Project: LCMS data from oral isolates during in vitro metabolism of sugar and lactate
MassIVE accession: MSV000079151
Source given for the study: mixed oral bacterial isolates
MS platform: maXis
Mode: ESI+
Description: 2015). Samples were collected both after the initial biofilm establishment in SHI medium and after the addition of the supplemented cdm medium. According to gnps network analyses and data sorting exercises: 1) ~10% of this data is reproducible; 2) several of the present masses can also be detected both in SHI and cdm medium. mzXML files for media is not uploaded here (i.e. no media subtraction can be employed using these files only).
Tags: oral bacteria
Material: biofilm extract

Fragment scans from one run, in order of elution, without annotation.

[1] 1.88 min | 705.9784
strong (>30%): 644.011
medium (5-30%): 256.961 352.018 393.974 410.123 439.017 458.490 462.847 507.859 509.889 510.023 538.007 549.335 585.969 602.006 603.028 615.414 622.028 622.971 641.027 644.087 644.226 645.017 645.181 645.230 646.023 648.228 664.149

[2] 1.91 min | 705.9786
strong (>30%): 644.009
medium (5-30%): 317.081 354.892 365.121 373.958 394.955 437.935 447.115 452.882 498.014 507.882 540.031 581.996 593.043 602.004 608.261 622.027 631.044 631.959 637.791 645.014 645.990 646.031 666.294 686.230 687.137 690.998 705.985

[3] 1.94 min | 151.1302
strong (>30%): 134.095 135.104
medium (5-30%): 91.057 92.899 93.066 95.063 106.067 107.052 107.073 110.975 111.011 117.959 118.067 120.079 122.088 126.967 127.965 132.004 133.009 134.903 136.105 137.112 146.993 151.132
weak (<5%): 110.013 132.927 135.042

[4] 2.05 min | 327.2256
strong (>30%): 285.279
medium (5-30%): 109.096 113.962 141.955 164.149 164.984 170.051 177.159 177.992 187.167 204.958 207.883 213.072 217.930 226.911 238.957 240.038 250.252 267.267 270.928 280.932 284.267 286.279 303.299 304.298 306.158 325.216 327.223

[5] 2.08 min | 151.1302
strong (>30%): 134.095 135.104
medium (5-30%): 104.005 106.988 116.936 118.979 120.078 121.082 122.093 124.009 131.998 136.104 149.117 151.129
weak (<5%): 94.066 106.062 110.976 115.998 119.072 128.985 134.949 135.136 135.176 136.994

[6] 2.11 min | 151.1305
strong (>30%): 134.096 135.104
medium (5-30%): 94.067 110.011 110.974 120.079 122.094 124.018 125.044 132.003 133.085 134.939 136.036 136.106 137.112 151.131
weak (<5%): 123.097 135.931 137.078

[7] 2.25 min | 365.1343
strong (>30%): 365.134
medium (5-30%): 116.966 154.942 192.906 205.937 230.152 233.020 239.909 245.022 247.001 251.087 251.936 259.110 259.895 262.920 262.975 276.810 296.188 299.085 299.227 304.225 305.849 307.860 313.011 333.236 337.215 347.155 363.306

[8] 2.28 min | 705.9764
strong (>30%): 644.006
medium (5-30%): 201.989 226.088 228.906 240.998 295.192 356.867 374.921 407.030 410.002 432.873 436.378 449.002 457.110 457.876 478.380 518.005 567.905 568.498 572.995 582.044 602.029 607.096 610.339 614.535 617.187 637.977 645.008

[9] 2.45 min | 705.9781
strong (>30%): 644.006
medium (5-30%): 168.973 376.221 379.207 446.884 460.986 474.969 480.825 499.013 521.867 540.036 583.015 602.011 605.814 616.866 619.880 622.042 632.890 644.882 645.018 646.023 647.022 650.855 660.077 668.001 677.970 685.974 705.982

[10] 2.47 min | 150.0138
strong (>30%): 134.095 135.103
medium (5-30%): 107.070 110.007 120.081 127.037 128.023 131.999 136.107
weak (<5%): 94.067 110.977 114.969 117.070 121.079 121.094 128.980 133.085 135.836 148.107

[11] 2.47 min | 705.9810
strong (>30%): 644.010
medium (5-30%): 189.094 317.822 337.112 365.144 373.008 376.947 395.358 443.180 447.367 509.650 514.894 518.023 519.088 532.849 585.314 598.912 601.991 602.028 609.076 619.791 628.043 645.009 646.017 648.592 675.749 677.986 705.979

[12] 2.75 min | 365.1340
strong (>30%): 365.133
medium (5-30%): 100.990 105.032 112.919 140.013 168.885 174.899 189.872 193.006 196.955 197.128 201.941 220.024 222.938 231.997 278.000 279.988 294.966 299.089 300.940 319.904 323.016 327.225 333.250 337.209 338.884 341.964 359.247

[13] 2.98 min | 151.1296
strong (>30%): 120.081 134.094 135.104 151.129
medium (5-30%): 91.055 99.988 103.054 105.074 107.075 108.080 110.971 111.007 116.930 118.920 119.048 121.081 122.099 124.027 132.006 136.105 138.091 147.000
weak (<5%): 110.009 119.958 147.889

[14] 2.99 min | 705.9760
strong (>30%): 644.007
medium (5-30%): 272.115 291.021 316.889 320.239 341.229 370.947 372.897 426.132 460.939 468.912 483.999 529.936 556.847 562.013 568.849 569.604 602.025 611.972 614.017 622.022 622.951 631.994 643.731 644.088 645.011 684.005 705.980

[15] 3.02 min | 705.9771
strong (>30%): 644.011
medium (5-30%): 168.004 288.004 430.007 470.194 474.979 476.985 518.019 519.007 531.395 539.989 553.714 557.077 561.879 597.905 602.035 603.001 603.823 623.021 637.601 644.883 645.003 661.971 662.991 665.956 670.220 681.468 705.984

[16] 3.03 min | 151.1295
strong (>30%): 135.105
medium (5-30%): 98.962 107.050 107.073 119.064 120.081 128.984 132.899 134.095 136.108 137.107 151.130
weak (<5%): 95.056 106.066 108.986 109.055 118.966 123.067 127.951 132.011 135.838 148.042

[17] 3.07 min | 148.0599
strong (>30%): 135.104
medium (5-30%): 94.074 104.008 105.038 106.003 107.048 107.073 108.078 113.964 118.062 118.959 120.080 124.020 132.005 134.097 137.038
weak (<5%): 136.103 137.171

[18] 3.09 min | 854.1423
strong (>30%): 644.009
medium (5-30%): 229.096 235.164 237.182 271.197 303.126 401.452 450.150 476.020 489.012 502.068 509.956 515.883 541.169 560.968 581.099 582.630 604.982 608.398 622.405 645.016 676.437 686.454 698.925 745.607 777.044 811.520 851.024

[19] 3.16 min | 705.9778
strong (>30%): 644.010
medium (5-30%): 144.944 146.954 404.900 424.474 433.219 434.832 449.913 457.812 512.165 519.991 535.876 541.799 570.844 577.238 578.090 602.017 605.882 614.786 622.026 641.037 643.826 645.003 646.018 649.961 663.195 686.010 705.975

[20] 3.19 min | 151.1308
strong (>30%): 134.095 135.104 151.131
medium (5-30%): 120.081 127.987 132.003 135.127 136.108 139.007
weak (<5%): 100.036 107.961 111.007 115.054 130.949 130.997 131.045 134.940 136.182 136.987 137.153 148.124

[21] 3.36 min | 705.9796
strong (>30%): 644.012 705.979
medium (5-30%): 360.103 381.882 421.417 426.926 456.987 502.001 522.873 525.953 533.746 536.978 543.909 552.305 581.008 582.020 586.061 594.163 602.026 603.030 615.695 622.008 625.835 625.960 643.747 645.014 657.396 685.973

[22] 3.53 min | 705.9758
strong (>30%): 644.009 645.017
medium (5-30%): 264.902 291.123 321.380 357.013 365.140 365.254 370.989 372.874 386.841 427.892 454.938 499.405 534.818 563.890 583.000 602.036 613.864 618.484 622.027 624.964 646.041 657.972 658.800 681.426 685.959 705.985

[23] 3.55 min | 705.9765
strong (>30%): 644.009 645.009
medium (5-30%): 187.916 222.042 326.347 337.972 366.133 382.906 415.189 421.899 498.880 514.853 520.950 526.081 537.897 537.975 544.824 592.438 601.993 602.022 609.838 614.116 637.083 646.000 658.984 685.975 686.871 705.970

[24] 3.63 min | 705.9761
strong (>30%): 644.008
medium (5-30%): 251.103 252.069 320.952 327.121 349.008 390.919 393.939 425.890 429.388 442.854 456.987 512.913 518.006 530.427 549.815 556.899 579.943 602.019 606.054 622.033 623.905 640.831 643.428 645.005 645.991 668.500 702.999

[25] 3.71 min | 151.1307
strong (>30%): 134.095 135.104
medium (5-30%): 105.066 106.001 106.062 110.014 110.971 112.005 116.931 117.053 119.076 120.079 121.085 132.003 133.083 134.942 136.106 141.025 142.060 148.122
weak (<5%): 91.060 115.057 117.072 135.044 136.847 138.088 151.130

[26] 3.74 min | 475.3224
strong (>30%): 475.324
medium (5-30%): 192.884 249.016 250.945 302.136 308.919 329.089 357.999 360.988 376.893 380.922 381.190 386.458 388.244 390.805 400.061 404.817 411.475 431.966 439.372 442.963 450.116
weak (<5%): 437.817

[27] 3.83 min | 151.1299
strong (>30%): 134.095 135.105
medium (5-30%): 105.060 107.083 120.080 128.015 132.002 136.107 149.061 151.133
weak (<5%): 106.001 109.101 110.005 134.941 135.948 137.001 137.082 144.021

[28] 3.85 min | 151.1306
strong (>30%): 134.095 135.103 151.131
medium (5-30%): 91.059 94.065 105.056 105.962 108.080 110.009 110.977 116.932 118.994 120.084 132.002 135.141 136.111 137.106 146.998
weak (<5%): 112.007 137.166 141.093 148.114

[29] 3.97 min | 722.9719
strong (>30%): 644.010
medium (5-30%): 134.998 362.926 371.404 399.063 411.839 429.331 472.415 477.972 481.966 509.934 522.850 531.959 546.014 578.780 581.997 604.038 612.894 622.012 622.032 622.041 623.031 639.854 645.003 647.018 660.886 703.949 713.943

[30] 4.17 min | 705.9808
strong (>30%): 644.011
medium (5-30%): 282.900 290.004 295.955 338.990 359.330 384.879 393.967 402.921 404.769 428.902 431.945 441.904 443.382 453.349 479.156 483.868 494.919 529.964 556.927 611.885 617.396 635.889 645.011 648.446 661.209 665.987 672.278

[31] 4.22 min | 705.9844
strong (>30%): 644.010
medium (5-30%): 101.954 197.128 274.992 310.099 312.702 336.152 345.847 384.977 427.905 436.062 443.881 456.026 462.111 493.313 506.820 548.356 591.286 591.407 602.027 628.452 645.020 645.252 645.995 648.243 674.193 705.986
weak (<5%): 304.885

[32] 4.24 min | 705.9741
strong (>30%): 644.010
medium (5-30%): 318.145 320.040 341.192 375.107 376.828 406.476 419.972 424.011 430.837 467.870 479.958 580.174 582.011 582.895 611.747 612.879 613.969 615.010 617.747 622.027 622.485 637.867 644.188 645.018 646.026 680.627 684.839

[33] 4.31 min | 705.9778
strong (>30%): 644.008
medium (5-30%): 316.928 346.984 416.033 422.889 449.990 452.853 519.497 527.050 540.008 540.305 556.974 564.756 571.967 577.899 587.903 592.985 598.767 604.923 605.002 622.015 623.031 629.486 645.024 645.945 646.032 703.558 705.979

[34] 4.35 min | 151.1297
strong (>30%): 134.095 135.104
medium (5-30%): 50.899 107.071 120.083 131.922 135.000 136.109 142.026 148.116 151.130
weak (<5%): 85.909 105.068 116.926 116.990 122.097 128.012 128.989 129.924 132.006 133.005 133.996 134.935

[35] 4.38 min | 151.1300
strong (>30%): 134.095 135.103 151.130
medium (5-30%): 110.980 118.060 120.081 128.989 129.046 132.006 136.108
weak (<5%): 116.982 118.923 124.075 128.024 133.016 134.148 135.850 137.108 138.086

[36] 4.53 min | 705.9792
strong (>30%): 644.005
medium (5-30%): 334.091 369.944 410.458 429.896 441.975 455.997 456.881 477.981 483.864 494.901 515.292 539.999 545.582 552.399 591.078 591.305 591.944 595.105 603.989 643.888 644.914 645.012 646.037 662.950 684.527 685.953 705.973

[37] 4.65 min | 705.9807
strong (>30%): 644.009
medium (5-30%): 223.004 386.983 388.786 394.283 407.790 431.863 436.869 440.830 484.990 509.907 563.541 563.735 573.950 597.935 602.024 615.874 616.991 622.023 631.415 631.800 635.884 639.376 645.020 647.041 650.150 682.779 705.971

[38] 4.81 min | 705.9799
strong (>30%): 644.009
medium (5-30%): 222.022 276.970 341.832 343.188 366.149 386.431 393.971 468.353 495.845 533.797 546.419 548.859 552.998 554.923 559.184 569.894 575.958 590.879 598.942 602.024 608.915 616.378 616.457 632.345 645.004 646.028 705.977

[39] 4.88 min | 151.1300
strong (>30%): 135.103
medium (5-30%): 110.969 120.081 134.096 136.109 151.129
weak (<5%): 93.075 96.077 105.054 107.077 108.084 115.964 117.070 119.083 121.074 122.101 124.014 124.069 128.987 132.006 134.942 135.069 136.129 136.994 137.109 137.983

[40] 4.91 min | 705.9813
strong (>30%): 644.013
medium (5-30%): 143.015 265.982 360.172 409.141 414.970 423.946 457.094 465.772 466.322 540.781 567.493 582.924 583.025 584.905 593.015 602.024 605.820 612.884 622.212 625.806 645.016 645.065 661.915 664.452 682.061 692.244 705.981

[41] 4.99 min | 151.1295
strong (>30%): 134.096 135.104
medium (5-30%): 106.060 120.079 136.108 151.130
weak (<5%): 64.918 90.981 91.055 105.062 107.089 108.080 110.005 110.971 119.070 121.079 132.005 133.932 134.824 137.108 139.065 143.904 146.998 148.112

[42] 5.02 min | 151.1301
strong (>30%): 134.095 135.104
medium (5-30%): 110.006 120.079 136.110 151.130
weak (<5%): 91.049 93.069 94.078 100.992 106.066 110.974 120.097 122.095 123.095 128.982 132.005 132.082 133.010 134.056 135.042 135.157 137.110 148.115

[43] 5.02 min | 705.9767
strong (>30%): 644.009
medium (5-30%): 269.979 317.368 341.939 372.882 373.859 375.920 393.426 505.011 507.878 515.974 519.484 520.010 531.941 541.994 543.979 559.113 565.934 566.389 576.422 593.577 599.975 600.916 607.972 608.016 622.048 645.014 705.968

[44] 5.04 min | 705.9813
strong (>30%): 644.011 645.004
medium (5-30%): 107.969 134.921 184.071 189.059 309.703 312.927 337.976 342.889 365.137 374.856 388.903 395.972 426.416 490.938 507.918 509.912 543.589 545.917 598.421 604.855 622.063 636.621 648.983 668.876 669.180 685.985

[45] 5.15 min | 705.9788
strong (>30%): 644.010
medium (5-30%): 184.075 258.041 331.904 338.163 353.349 380.841 380.899 443.994 460.295 465.957 466.365 519.987 520.087 563.361 591.358 594.989 603.036 603.089 604.048 622.753 644.072 645.010 645.348 646.029 647.997 680.861 705.971

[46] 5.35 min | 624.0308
strong (>30%): 622.029
medium (5-30%): 477.991 540.005 558.016
weak (<5%): 125.990 204.972 269.940 274.929 287.952 289.944 290.928 311.942 331.952 333.955 351.962 373.966 393.970 395.965 413.975 415.972 455.988 456.992 457.981 475.995 476.999 541.006 622.130 624.032

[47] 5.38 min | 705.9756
strong (>30%): 644.009
medium (5-30%): 184.084 244.832 318.983 330.011 339.001 346.095 365.163 390.825 411.495 444.112 454.841 481.494 485.730 535.850 559.094 562.856 599.931 602.034 609.391 613.939 619.648 623.037 624.796 645.009 646.014 669.891 691.025

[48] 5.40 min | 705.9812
strong (>30%): 644.009
medium (5-30%): 229.154 284.905 318.134 365.136 439.919 444.816 446.947 496.345 508.905 523.993 538.017 567.369 599.824 602.019 605.178 606.407 621.973 639.960 642.843 645.002 645.972 646.992 647.134 648.846 653.798 654.450 685.980

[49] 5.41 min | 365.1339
strong (>30%): 365.135
medium (5-30%): 143.124 155.950 165.063 167.110 167.916 201.978 207.967 238.124 240.927 249.038 269.927 277.928 282.121 282.980 284.043 285.174 286.274 299.065 303.223 308.143 310.966 319.147 322.065 323.216 324.968 339.215 349.097

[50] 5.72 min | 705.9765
strong (>30%): 644.008
medium (5-30%): 185.068 198.977 233.047 266.927 339.932 362.085 365.136 369.355 381.447 395.917 402.893 450.053 479.971 518.006 558.219 564.841 567.905 582.026 602.032 624.815 631.885 638.993 645.005 649.490 664.164 682.924 705.975

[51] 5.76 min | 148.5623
strong (>30%): 134.095 135.104
medium (5-30%): 106.004 124.015
weak (<5%): 94.063 94.076 105.954 107.073 110.013 110.978 114.950 115.848 118.853 120.083 121.088 122.062 122.097 132.002 133.076 135.894 136.105 137.166
